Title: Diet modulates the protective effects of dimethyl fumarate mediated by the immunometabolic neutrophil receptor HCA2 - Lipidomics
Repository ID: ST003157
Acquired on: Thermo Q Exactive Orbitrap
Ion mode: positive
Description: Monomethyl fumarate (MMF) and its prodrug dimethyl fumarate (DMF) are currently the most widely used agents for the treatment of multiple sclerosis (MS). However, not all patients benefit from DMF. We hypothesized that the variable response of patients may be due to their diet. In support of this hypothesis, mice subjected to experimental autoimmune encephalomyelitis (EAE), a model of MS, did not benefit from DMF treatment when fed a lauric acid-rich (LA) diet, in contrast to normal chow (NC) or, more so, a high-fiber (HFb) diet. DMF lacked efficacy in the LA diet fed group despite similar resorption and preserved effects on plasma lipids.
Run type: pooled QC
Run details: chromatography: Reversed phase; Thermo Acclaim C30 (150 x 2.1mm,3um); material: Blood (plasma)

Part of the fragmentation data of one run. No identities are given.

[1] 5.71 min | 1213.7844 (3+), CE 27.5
309.2795 100
310.2802 21
309.2504 18
341.6993 17
296.5354 14

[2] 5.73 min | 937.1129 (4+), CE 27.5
309.2798 100
310.2826 29
783.5068 11
283.1760 9
1568.8809 7
327.2041 6
398.4659 5
299.4591 5
360.1222 4

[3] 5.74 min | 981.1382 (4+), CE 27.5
309.2797 100
310.2840 20
2742.4714 9
1274.5596 8
1984.9495 8
1243.8706 8
554.6666 7
283.1747 7
511.2448 7
424.0508 6
371.2231 6
289.1798 6

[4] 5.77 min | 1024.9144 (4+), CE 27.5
309.2796 100
310.2836 37
1010.9473 28
2172.3108 28
405.8430 26
540.2949 23
703.6859 20
541.9830 19
327.4456 17

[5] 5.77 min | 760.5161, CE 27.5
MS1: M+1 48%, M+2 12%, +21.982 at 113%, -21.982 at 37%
148.0044 100
502.2609 18
395.2565 5
184.0736 5
520.2739 4
484.2534 4
394.2714 2
89.0599 2
91.9528 1
376.2608 1
133.0867 1
359.2364 1
377.2476 1

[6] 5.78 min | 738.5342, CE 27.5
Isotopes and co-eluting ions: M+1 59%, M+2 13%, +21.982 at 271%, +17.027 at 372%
91.9496 100
89.0602 61
487.4345 52
133.0867 50
309.2807 46
282.1656 31
611.4267 30
143.9875 28
502.3152 28
298.1407 26
130.9432 24

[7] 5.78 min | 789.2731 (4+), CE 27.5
309.2795 100
310.2834 17
283.2626 9
508.9854 8
842.0417 8
929.7329 6
1187.6691 6
283.1761 6
459.0194 6
486.0411 6
384.7571 5
367.5948 5
259.9930 4

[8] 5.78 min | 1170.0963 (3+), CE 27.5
309.2792 100
2638.3574 28
3111.4011 22
1747.6273 21
646.3078 19
453.6359 19
483.6544 16
247.9819 16
486.0743 15
310.2838 14

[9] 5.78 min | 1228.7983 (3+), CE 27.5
309.2805 100
3430.5601 65
1567.8639 54
2332.7271 46
1061.9529 44
1348.0631 43
1031.1573 41
310.2816 40
297.3553 35
353.6841 35

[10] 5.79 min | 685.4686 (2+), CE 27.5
626.4007 100
1050.7559 89
447.4590 87
733.5891 83
1255.4305 83
174.3445 80
373.8005 78
455.0159 77
280.2292 76
247.0638 75
220.7201 74
524.9439 74
127.8583 72
141.3560 71

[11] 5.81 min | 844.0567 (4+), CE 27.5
309.2797 100
310.2843 26
661.4819 9
784.5152 8
785.4723 6
638.9514 6
501.5292 5
467.1050 5
474.4149 5
327.3109 4
306.7674 4

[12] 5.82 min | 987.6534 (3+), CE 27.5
309.2796 100
783.5047 59
310.2830 28
307.2641 14
782.4984 9
1365.8927 8
499.1861 8
924.2480 7
508.4945 7
588.2458 7
206.5538 5
246.8350 4
204.5215 4

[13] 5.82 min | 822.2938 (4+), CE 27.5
309.2793 100
310.2825 12
763.4933 7
639.5000 7
1569.9758 6
1151.2563 6
283.2629 5
883.9838 5
534.2026 5
1109.1310 4
353.2484 4
283.1753 4
415.4789 4

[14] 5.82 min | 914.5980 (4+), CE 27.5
309.2792 100
310.2837 18
307.2637 10
327.2037 8
1651.3798 6
785.2054 5
1204.8230 5
283.1736 5

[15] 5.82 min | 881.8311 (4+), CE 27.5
309.2794 100
310.2839 27
283.2646 11
2214.6272 11
2722.7231 10
592.9781 9
509.1007 9
380.1582 7
371.2304 7
375.0892 6
250.9237 6
271.7554 6

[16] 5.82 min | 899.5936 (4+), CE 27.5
309.2794 100
310.2839 17
783.5046 14
1519.9905 7
695.5171 6
287.1475 6
283.1744 6
636.4484 5
307.2637 5
410.1630 5
255.8335 4
402.7333 4
260.1005 4

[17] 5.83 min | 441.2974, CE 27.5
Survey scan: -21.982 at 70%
441.2988 100
91.9527 58
78.9072 12
304.2904 12
252.8432 11
56.0178 10

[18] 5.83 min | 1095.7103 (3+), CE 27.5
309.2805 100
310.2802 43
644.3142 33
510.2890 31
1082.3002 30
1008.8238 30
1250.4679 29
539.3727 27
716.0684 27
452.9936 26
534.9564 25
535.0360 24
416.0652 24
264.1319 22
265.3635 20

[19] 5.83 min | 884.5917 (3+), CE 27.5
309.2794 100
310.2836 14
307.2627 13
463.1053 11
267.3073 9
231.6354 8

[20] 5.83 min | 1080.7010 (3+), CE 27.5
309.2804 100
1595.4822 38
717.0639 36
385.7178 34
405.0913 32
409.3448 30
343.4972 28
336.7199 28
326.2403 26
228.1740 23

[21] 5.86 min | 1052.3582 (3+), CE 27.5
309.2797 100
283.2654 49
2989.4307 36
907.2117 32
310.2844 31
765.2622 25
317.8472 24
360.7648 21
258.5329 20
230.3603 17

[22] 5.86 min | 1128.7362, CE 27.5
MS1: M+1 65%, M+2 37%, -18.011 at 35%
609.2715 100
91.9493 66
665.3276 56
721.3937 51
461.2171 26
219.1755 24
786.5446 23
89.0604 23
775.3351 22
1126.2167 21
849.0505 21
941.5151 20
547.5919 19
121.0365 18
169.1141 17

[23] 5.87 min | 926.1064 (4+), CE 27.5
309.2797 100
310.2833 21
2274.9365 11
509.0901 11
2313.3875 11
1128.7251 9
283.2642 9
327.2054 9
658.8657 9
610.7520 8
472.5343 8
283.1772 8
387.3660 7
287.1519 7

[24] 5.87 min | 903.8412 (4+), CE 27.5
309.2798 100
310.2832 13
2663.9290 11
279.2755 6
259.5367 6
422.2358 6

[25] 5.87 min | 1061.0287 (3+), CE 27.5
309.2793 100
310.2827 15
508.9602 12
1075.7606 11
1215.9999 10
1497.4668 9
1047.0833 8
355.7724 8
514.5932 8
506.0027 7
355.8129 7
348.5088 7
293.5950 6

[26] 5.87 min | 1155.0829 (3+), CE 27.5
309.2789 100
3175.3472 30
3143.0759 27
1473.7332 25
779.0717 25
907.5392 23
496.1499 22
318.5154 20
662.1196 20
293.0265 17

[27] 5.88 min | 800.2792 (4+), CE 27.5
309.2796 100
310.2833 14
1575.9657 5
1734.8086 5
841.5378 5

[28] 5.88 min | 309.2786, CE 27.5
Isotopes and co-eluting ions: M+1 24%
91.9487 100
91.9550 57
309.2813 40
244.8976 29
93.0260 28
137.1331 28
195.9863 26

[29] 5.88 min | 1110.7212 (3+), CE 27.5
309.2788 100
3081.6809 34
310.2840 32
2396.7825 29
1692.9431 29
2663.9873 28
538.2433 22
303.0918 20
354.8518 19

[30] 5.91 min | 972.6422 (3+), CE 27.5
309.2796 100
307.2644 18
310.2824 9
2247.0430 9
2159.9692 8
1392.1591 8
1233.5750 7
611.9431 5
213.4659 5
239.7295 4

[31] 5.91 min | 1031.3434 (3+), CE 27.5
309.2799 100
310.2837 10
1811.4851 9
1050.0485 8
1226.6737 7
578.5447 6
605.9000 6
414.5995 5

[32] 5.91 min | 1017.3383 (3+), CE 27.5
309.2796 100
310.2834 20
2512.5142 7
1370.5001 7
1804.1105 6
464.6501 6
583.7379 6

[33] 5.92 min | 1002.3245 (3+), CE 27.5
309.2796 100
310.2844 13
309.3148 6
283.1762 6
1778.0939 5
888.1055 5
853.5236 5
533.3485 5
229.0680 3

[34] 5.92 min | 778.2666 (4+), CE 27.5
309.2796 100
310.2834 18
2065.3518 8
547.3041 6
1104.9348 6
453.7029 5
497.8269 5
310.6848 5
253.9089 5
281.3841 5
275.0382 4

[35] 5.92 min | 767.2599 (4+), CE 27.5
309.2795 100
310.2828 15
699.4861 12
2691.0540 10
1591.3140 9
657.3940 8
1394.7480 8
283.2638 7
327.3849 7
336.7013 7
421.3155 7
259.2625 6

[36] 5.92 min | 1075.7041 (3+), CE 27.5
309.2804 100
699.6787 13
310.2827 12
827.2939 12
585.3217 11
228.9611 9
457.0653 9

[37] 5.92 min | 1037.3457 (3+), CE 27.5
309.2797 100
1452.7609 28
710.1855 26
1767.6338 23
565.4996 22
977.8729 21
772.8608 21
628.5900 21
1114.0930 19
329.7368 18
317.6501 16

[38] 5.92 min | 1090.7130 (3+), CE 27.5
309.2792 100
2675.2825 25
2141.0901 18
1923.2683 16
1387.0674 16
310.2836 16
588.0807 13
570.8566 12
321.8241 11

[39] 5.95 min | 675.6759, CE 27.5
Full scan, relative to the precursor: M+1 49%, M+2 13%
184.0740 100
338.3425 20
185.0776 18
321.3160 12
91.9497 11
186.0788 11
91.9547 10
358.1297 10
657.6226 8
380.4355 8
545.5234 7
292.0787 7
154.8043 7
349.9838 7
104.1079 6
76.9872 6

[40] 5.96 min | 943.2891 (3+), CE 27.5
309.2795 100
307.2653 13
2106.8247 8
310.2824 8
751.6283 8
2011.2766 8
283.1777 7
785.6421 6
627.5464 6
627.6743 6
604.8369 6
247.7417 4
205.8521 4

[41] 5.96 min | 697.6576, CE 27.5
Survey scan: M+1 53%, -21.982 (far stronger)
360.3240 100
91.9485 31
91.9544 25
309.2771 20
278.9765 17
89.0596 15
137.0590 15
571.2853 14
113.0185 12
89.0784 12

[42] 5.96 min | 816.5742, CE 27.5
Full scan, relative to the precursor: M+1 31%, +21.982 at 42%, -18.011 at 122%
184.0740 100
89.0601 20
309.2805 11
133.0865 9
91.9546 7
91.9492 6
521.1979 4
763.9806 4
86.0970 4
185.0627 4
125.0003 4
519.9954 3
190.1004 3
87.0444 3

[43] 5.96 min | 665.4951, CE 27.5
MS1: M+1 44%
665.4993 100
409.2570 10
91.9520 7
152.8613 6
260.0074 6
280.9705 5
386.7509 5
72.9047 5
97.0288 5
73.9440 5
363.2218 5

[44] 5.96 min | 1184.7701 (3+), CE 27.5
309.2802 100
1531.6187 42
767.9243 35
388.5158 30
295.8115 26

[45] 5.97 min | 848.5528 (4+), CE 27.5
309.2801 100
1816.7832 19
2091.9414 17
283.2632 16
624.6924 15
756.2456 15
508.8120 14
824.0312 13
372.8835 13
558.3370 13
597.9179 12

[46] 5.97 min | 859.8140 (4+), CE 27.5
309.2787 100
310.2825 17
536.1787 13
592.8456 13
283.2639 11

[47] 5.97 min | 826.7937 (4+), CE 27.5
309.2794 100
283.2642 27
310.2817 16
1181.2661 14
1369.7283 13
930.6425 12
439.7074 11
557.0961 11
234.0733 10

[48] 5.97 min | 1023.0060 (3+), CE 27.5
309.2802 100
283.2650 38
2553.6411 24
568.4193 18
266.7416 15

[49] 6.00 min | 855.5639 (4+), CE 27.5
309.2795 100
310.2843 22
1706.5458 7
787.6631 5
484.8377 4
419.2340 4
310.3137 4
290.8965 3
296.1141 3
327.2035 3

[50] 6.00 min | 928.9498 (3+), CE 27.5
309.2794 100
310.2838 19
508.8272 10
690.4783 7
1003.7054 7
307.2651 6
613.7834 6
195.1230 5
321.2670 5
260.2999 4

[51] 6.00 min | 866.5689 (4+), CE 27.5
309.2791 100
310.2827 16
1586.5656 8
645.5198 7
772.5045 6
358.8312 6
301.4594 6
333.1394 5
